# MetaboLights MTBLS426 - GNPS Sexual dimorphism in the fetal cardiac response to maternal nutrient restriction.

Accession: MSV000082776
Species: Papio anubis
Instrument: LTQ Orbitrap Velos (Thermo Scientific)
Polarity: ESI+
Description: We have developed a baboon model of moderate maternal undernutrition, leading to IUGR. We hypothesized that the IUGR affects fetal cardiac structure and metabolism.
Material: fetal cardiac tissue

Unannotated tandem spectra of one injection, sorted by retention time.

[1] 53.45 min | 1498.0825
{"ions": [[690.7246,252],[691.6864,511],[692.6942,238],[704.7726,79],[705.7020,110],[740.7542,109],[741.8888,236],[742.7338,347],[758.8876,271],[759.8372,188],[760.8578,68],[774.9329,32],[780.7115,71],[808.8136,570],[809.7159,999],[810.7023,531],[823.7831,72],[824.7255,44],[887.6611,43],[941.7380,50],[992.8862,59],[1441.1959,191]]}

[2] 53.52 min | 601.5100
{"ions": [[203.1563,29],[204.2475,27],[269.2650,53],[270.2543,62],[271.2644,24],[313.3652,724],[314.3383,999],[315.3138,439],[368.3619,23]]}

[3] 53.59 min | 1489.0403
{"ions": [[704.8243,491],[705.8279,437],[706.6202,203],[707.7032,242],[730.9460,197],[731.8036,214],[758.5994,466],[759.7319,280],[760.6308,95],[782.7760,275],[783.7217,390],[784.8204,999],[785.8203,557],[786.8218,192],[798.8844,259],[941.9139,349],[942.8312,282],[943.7825,152],[967.8380,691],[968.8213,445],[969.8895,305],[1430.3711,83]]}

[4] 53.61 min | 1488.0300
{"ions": [[599.5984,303],[703.6683,592],[704.7025,351],[706.6789,431],[729.8308,299],[730.7405,568],[740.6426,196],[744.6633,173],[758.7286,710],[759.7255,367],[782.8367,619],[783.7968,107],[784.7565,995],[785.8149,989],[786.8234,94],[796.7288,188],[798.8329,142],[941.9097,437],[942.9181,541],[967.2253,106],[967.8973,765],[968.8009,999]]}

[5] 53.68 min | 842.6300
{"ions": [[183.9902,188],[502.3859,35],[544.4330,23],[572.5380,79],[655.7126,85],[656.7261,195],[657.6718,999],[782.5796,40],[784.6926,110],[810.7625,61]]}

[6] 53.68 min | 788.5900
{"ions": [[124.9997,42],[184.0731,999],[185.0768,355],[186.0775,343],[187.0809,68]]}

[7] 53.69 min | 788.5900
{"ions": [[184.0183,999],[185.0246,352],[186.0084,260],[186.9984,38]]}

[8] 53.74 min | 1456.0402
{"ions": [[313.3527,73],[575.5847,906],[599.6041,975],[716.0007,54],[716.6115,572],[738.9894,24],[740.5753,999]]}

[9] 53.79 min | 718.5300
{"ions": [[184.0140,49],[575.5987,100],[576.6814,225],[577.6262,999]]}

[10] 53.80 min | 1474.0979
{"ions": [[690.7094,760],[691.3761,23],[704.7653,113],[784.7383,999],[798.7766,135],[873.8662,37],[967.7904,83],[1415.4104,36]]}

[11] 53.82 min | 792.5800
{"ions": [[184.0513,999],[184.9948,158],[186.0175,22],[481.4630,20],[550.4841,50],[551.4628,101],[650.6809,128],[651.6647,90]]}

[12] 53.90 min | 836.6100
{"ions": [[184.0176,999],[185.0069,244],[186.0237,78],[651.6598,277]]}

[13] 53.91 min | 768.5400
{"ions": [[91.0537,24],[95.0854,43],[105.0696,31],[119.0853,23],[121.1004,33],[124.9999,27],[133.1008,31],[146.9818,91],[184.0730,999],[185.0768,108],[186.0778,35],[294.3138,27],[331.2822,21],[339.2885,86],[340.2915,111],[341.2943,33],[563.5049,51],[585.4837,73],[625.5142,37],[626.5242,56],[627.5258,393],[670.4859,23]]}

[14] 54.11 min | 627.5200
{"ions": [[203.1613,43],[204.1563,27],[269.2950,50],[270.2807,51],[338.7606,22],[339.4016,684],[340.3774,999],[341.3620,425]]}

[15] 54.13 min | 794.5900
{"ions": [[124.9997,36],[184.0732,999],[185.0768,340],[186.0776,292],[187.0810,49]]}

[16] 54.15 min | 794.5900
{"ions": [[184.0096,999],[185.0071,368],[186.0249,243],[187.0311,33],[482.5417,24],[551.4648,47],[552.5312,83],[553.4373,95],[652.8983,21],[653.7105,63]]}

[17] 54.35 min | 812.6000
{"ions": [[184.0507,999],[184.9816,223],[186.0154,53],[753.6351,312]]}

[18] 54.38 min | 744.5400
{"ions": [[184.0223,259],[185.0150,41],[601.6678,63],[602.6717,131],[603.6683,999],[726.8680,22]]}

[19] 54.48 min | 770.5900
{"ions": [[184.0431,999],[185.0366,449],[186.0165,400],[187.0198,76],[482.5170,33],[483.5203,24],[527.4756,50],[528.4360,113],[529.4481,89],[530.5093,29]]}

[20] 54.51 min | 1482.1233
{"ions": [[716.6667,875],[717.6590,595],[730.6894,128],[731.6899,78],[766.6655,999],[767.6849,768],[780.7186,131],[781.7614,110],[899.7155,41],[900.6967,33],[949.7363,61],[950.7411,46],[1424.1832,85]]}

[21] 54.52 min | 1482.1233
{"ions": [[716.6934,833],[730.7235,106],[766.7367,999],[780.7455,125],[899.7871,52],[949.7733,70],[1423.2244,49]]}

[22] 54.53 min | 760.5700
{"ions": [[184.0322,999],[185.0288,292],[186.0193,112],[730.9974,23]]}

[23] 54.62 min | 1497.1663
{"ions": [[713.7276,29],[731.7305,657],[745.8110,33],[766.6888,968],[780.7321,90],[914.7616,25],[949.7162,999]]}

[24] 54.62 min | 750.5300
{"ions": [[93.0694,44],[95.0853,30],[105.0697,32],[107.0852,29],[119.0853,46],[121.1010,32],[131.0856,37],[133.1012,43],[145.1011,29],[159.1171,28],[184.0730,149],[266.2841,95],[267.2871,92],[361.2734,73],[364.2609,161],[365.2633,204],[366.2668,93],[385.2731,491],[386.2767,999],[387.2795,735],[390.2766,79],[732.5243,31]]}

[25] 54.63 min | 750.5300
{"ions": [[184.0783,26],[267.2927,44],[364.3035,855],[365.3126,999],[366.3028,501],[385.3439,206],[386.3165,418],[387.3348,341],[388.3755,20],[390.3267,235],[732.6296,535]]}

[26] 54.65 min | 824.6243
{"ions": [[183.9693,999],[185.0476,33],[198.0750,102],[342.3993,48],[366.4397,49],[385.2972,23],[389.4185,35],[436.3489,37],[440.3435,212],[462.4249,30],[463.5641,23],[464.3820,441],[526.3238,163],[544.5817,43],[611.7389,123],[639.7141,141],[683.7374,104],[764.6130,39],[765.6171,186],[766.7678,270],[792.8000,65],[806.7734,213]]}

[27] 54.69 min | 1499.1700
{"ions": [[714.8658,31],[731.8156,450],[732.8138,644],[733.8107,271],[745.8459,32],[746.8334,38],[766.7711,673],[767.7720,957],[768.7576,439],[780.8271,63],[781.7596,91],[782.8217,48],[915.9824,25],[949.2246,37],[949.8820,485],[950.8398,999],[951.8442,569],[1440.2510,25]]}

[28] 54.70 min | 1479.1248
{"ions": [[504.5627,61],[522.3451,60],[692.9176,95],[693.9060,64],[714.0231,155],[714.7314,101],[731.7545,183],[732.9041,683],[733.7776,270],[746.6378,200],[747.7482,999],[748.7438,232],[758.7032,63],[759.8679,69],[760.8962,147],[761.7258,252],[890.7181,82],[929.8695,490],[930.8953,664],[931.8759,769],[1420.2590,199],[1461.2057,103]]}

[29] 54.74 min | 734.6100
{"ions": [[124.9997,35],[184.0731,999],[185.0768,157],[186.0775,125]]}

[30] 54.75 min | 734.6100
{"ions": [[184.0643,999],[185.0624,191],[186.0651,114],[715.7585,37],[716.8162,84]]}

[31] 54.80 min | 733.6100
{"ions": [[184.0730,999],[185.0767,263],[186.0774,103]]}

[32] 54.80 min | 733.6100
{"ions": [[184.0355,999],[185.0156,277],[186.0222,120],[715.7073,168]]}

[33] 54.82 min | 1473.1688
{"ions": [[713.8014,30],[731.7931,704],[742.7534,931],[745.7998,31],[756.7856,81],[914.8497,27],[925.8126,999]]}

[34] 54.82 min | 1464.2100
{"ions": [[731.7634,565],[732.7881,999],[733.7953,514],[745.7379,21],[746.9364,31],[914.9021,295],[915.8969,644],[916.8840,453]]}

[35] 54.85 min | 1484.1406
{"ions": [[742.7479,999],[743.7078,758],[756.7510,143],[757.8294,102],[925.7742,65],[926.8210,57],[1426.3003,39]]}

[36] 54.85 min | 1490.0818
{"ions": [[719.6066,73],[731.7511,319],[732.7939,687],[733.7727,311],[746.6701,84],[747.7725,132],[748.9336,80],[749.7256,69],[756.5189,99],[757.8953,100],[758.6989,437],[759.7360,712],[760.7193,440],[772.8102,89],[773.7507,165],[774.7175,70],[941.7944,366],[942.8086,999],[943.7800,626],[1119.8147,72],[1125.8671,106],[1432.6492,68]]}

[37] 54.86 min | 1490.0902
{"ions": [[713.7264,38],[718.6925,75],[731.7344,519],[732.7247,564],[742.7869,123],[743.8177,190],[744.7545,131],[745.7867,76],[746.8355,148],[747.7652,170],[748.8043,91],[756.7281,85],[758.6545,759],[759.7874,611],[761.0678,27],[762.7651,59],[772.7651,164],[773.8984,109],[941.7975,866],[942.8428,999],[1119.3856,35],[1431.2998,72]]}

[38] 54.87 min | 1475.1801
{"ions": [[714.8251,33],[731.7930,385],[732.8000,747],[733.7870,338],[742.7421,544],[743.7905,954],[744.7645,474],[745.7845,24],[746.8358,34],[756.9062,47],[757.7897,81],[758.8287,51],[915.9795,47],[916.9635,28],[925.8438,455],[926.8494,999],[927.8457,719],[1416.5031,42]]}

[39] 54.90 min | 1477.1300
{"ions": [[502.5586,21],[734.7618,999],[735.7645,714],[742.7708,977],[743.7526,805],[748.7766,128],[749.7795,99],[756.7787,127],[757.7703,111],[917.7881,77],[918.9243,68],[925.8433,55],[926.8517,50],[1418.3706,93]]}

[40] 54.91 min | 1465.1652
{"ions": [[713.8053,26],[714.8168,21],[731.7698,572],[732.7595,440],[733.8903,52],[734.7504,779],[735.7313,629],[745.8036,21],[746.8555,33],[748.7638,93],[749.8245,73],[915.8744,26],[917.8026,999],[918.7861,856],[1407.4216,21]]}

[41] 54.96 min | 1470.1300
{"ions": [[734.8644,999],[735.6986,930],[736.6002,287],[748.7222,112],[749.7168,152],[750.6921,41],[917.7406,45],[918.7595,65],[919.7599,26],[1410.1322,40],[1411.1880,27]]}

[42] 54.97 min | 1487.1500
{"ions": [[742.7391,478],[743.7405,887],[744.7267,999],[745.7217,368],[756.8949,95],[757.7596,117],[758.7620,117],[759.7424,55],[925.8636,20],[926.7506,49],[927.8075,104],[928.8324,27],[1115.7628,23],[1428.2965,68]]}

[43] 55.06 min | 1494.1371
{"ions": [[734.7657,946],[735.7491,68],[736.7468,21],[748.7548,138],[758.7382,45],[759.8735,81],[760.7790,999],[761.7626,24],[774.7861,135],[917.7952,62],[943.7804,62],[1435.3879,63]]}

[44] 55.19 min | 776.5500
{"ions": [[183.9952,155],[198.1028,101],[199.1016,32],[293.3508,25],[385.3101,154],[386.3096,330],[387.2971,179],[390.2907,744],[391.3053,999],[392.3173,587],[478.5193,44],[504.4739,20],[635.6659,110],[733.6817,65],[757.6835,40],[758.6298,478]]}

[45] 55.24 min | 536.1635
{"ions": [[147.0657,106],[149.0449,586],[167.0555,100],[221.0845,146],[223.0639,128],[225.0430,40],[239.0951,54],[281.0513,999],[299.0618,915],[326.9660,113],[341.0179,163],[344.9767,219],[355.0697,31],[359.0289,156],[415.0372,596],[503.1074,35]]}

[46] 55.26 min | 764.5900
{"ions": [[124.9997,33],[146.9819,23],[184.0732,999],[185.0768,400],[186.0776,414],[187.0811,85],[705.4844,25]]}

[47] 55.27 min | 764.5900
{"ions": [[184.0070,999],[185.0077,528],[185.9887,450],[187.0064,118],[705.6205,399]]}

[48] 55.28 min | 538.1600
{"ions": [[147.0655,163],[149.0447,953],[150.0438,143],[151.0414,282],[167.0554,145],[221.0840,181],[223.0650,150],[281.0509,903],[282.0516,414],[283.0482,974],[299.0612,773],[300.0618,392],[301.0588,999],[328.9625,128],[343.0151,210],[344.9755,117],[346.9741,291],[359.0288,101],[361.0257,189],[415.0354,138],[416.0375,184],[417.0344,980]]}

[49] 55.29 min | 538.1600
{"ions": [[281.0704,96],[282.0489,40],[283.0521,114],[298.9949,37],[301.0426,43],[505.1418,505],[520.3497,68],[521.2021,999]]}

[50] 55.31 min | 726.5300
{"ions": [[266.2606,21],[267.3279,23],[361.3137,198],[362.3265,357],[363.3277,185],[364.3201,788],[365.3127,999],[366.2806,409],[707.6677,206],[708.6462,338]]}

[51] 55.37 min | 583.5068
{"ions": [[131.0303,30],[171.0474,33],[185.0712,29],[201.1250,72],[203.1111,82],[241.1732,29],[259.2017,33],[261.2754,40],[267.2669,77],[269.1906,180],[271.2324,36],[277.3375,73],[279.2402,999],[281.2238,32],[285.2107,138],[287.2000,56],[425.4499,50],[481.5828,34],[491.5082,154],[509.5269,86],[547.5516,47],[565.5726,309]]}

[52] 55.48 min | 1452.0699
{"ions": [[361.3063,160],[364.3846,393],[365.2834,136],[366.3040,218],[690.7321,343],[691.7420,424],[692.7062,557],[706.7366,243],[717.6307,215],[718.7269,395],[724.9160,179],[725.6951,407],[726.6676,941],[727.6599,523],[728.6219,257],[735.8466,236],[744.8746,141],[748.7375,185],[760.6434,862],[761.8105,999],[949.1033,154],[949.9493,237]]}

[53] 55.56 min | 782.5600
{"ions": [[184.0211,109],[599.6403,210],[723.6436,999]]}

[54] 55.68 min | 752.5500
{"ions": [[293.3443,20],[361.3715,145],[362.3593,237],[363.3700,172],[364.3383,314],[365.3445,411],[366.3327,209],[387.3976,107],[388.4186,200],[389.4117,146],[390.3853,663],[391.3733,999],[392.3669,498],[611.7711,30],[709.7407,21],[733.7137,138],[734.7189,497]]}

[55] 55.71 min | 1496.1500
{"ions": [[734.6544,646],[735.6917,861],[736.6865,402],[748.6975,105],[749.7286,171],[750.7924,25],[760.7183,600],[761.7145,999],[762.7203,478],[774.7024,91],[775.7042,153],[776.7732,75],[918.7706,47],[919.7712,29],[943.8407,45],[944.7678,56],[945.8923,27],[1436.4305,53],[1437.2283,75]]}

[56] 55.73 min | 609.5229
{"ions": [[145.1096,66],[161.0664,71],[171.0870,81],[175.1361,71],[185.1339,86],[189.1916,71],[199.1347,78],[201.1717,95],[203.1366,137],[267.2590,93],[269.2592,297],[271.3309,66],[279.2935,935],[285.2195,240],[287.3381,230],[303.2869,73],[305.3460,999],[311.2948,83],[517.6135,283],[535.6604,170],[573.7413,101],[591.6958,732]]}

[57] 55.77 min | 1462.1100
{"ions": [[308.1510,160],[526.2893,48],[884.6647,780],[885.7268,999],[889.0009,34],[914.8589,69],[943.8107,32],[1228.3035,39],[1382.2513,55],[1403.1307,30],[1406.4642,28],[1444.1014,22]]}

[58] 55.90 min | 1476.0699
{"ions": [[716.7144,558],[730.6698,51],[734.7069,920],[742.6884,999],[748.7881,122],[756.7855,126],[760.7244,680],[774.8303,65],[858.9047,23],[899.7747,23],[917.8102,123],[925.7756,50],[943.7948,66],[1417.2338,82]]}

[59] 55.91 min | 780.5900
{"ions": [[184.0548,999],[494.5231,33],[526.4896,122],[597.6724,22],[639.7280,261],[720.7048,196],[721.6759,141]]}

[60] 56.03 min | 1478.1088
{"ions": [[716.7694,130],[717.6052,143],[718.6112,999],[732.5521,113],[734.6891,303],[735.7903,443],[736.7640,267],[742.7379,151],[743.7341,495],[744.7854,506],[748.8258,154],[749.7008,188],[757.6069,107],[760.6894,616],[761.6589,149],[762.7073,98],[774.7628,169],[841.6360,65],[901.5681,70],[943.9668,82],[1418.4429,62],[1419.2676,212]]}

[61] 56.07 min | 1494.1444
{"ions": [[733.9965,93],[734.7194,802],[748.7153,126],[760.6945,999],[761.7551,55],[774.7092,144],[917.7832,45],[943.8075,102],[944.7668,42],[1435.2185,70]]}

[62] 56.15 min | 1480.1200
{"ions": [[692.7997,141],[719.0786,206],[719.7078,420],[720.5159,347],[734.7097,375],[735.8833,148],[744.7872,92],[745.7697,340],[746.7379,128],[750.7628,105],[760.7522,999],[761.6897,323],[762.9288,110],[764.7853,118],[774.7930,178],[776.9250,111],[886.8429,104],[900.6931,102],[929.7106,126],[943.9396,99],[1421.2604,340],[1461.8722,112]]}

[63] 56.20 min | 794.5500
{"ions": [[184.0616,630],[185.0642,90],[553.5497,37],[651.7691,95],[652.7551,489],[653.7175,999]]}
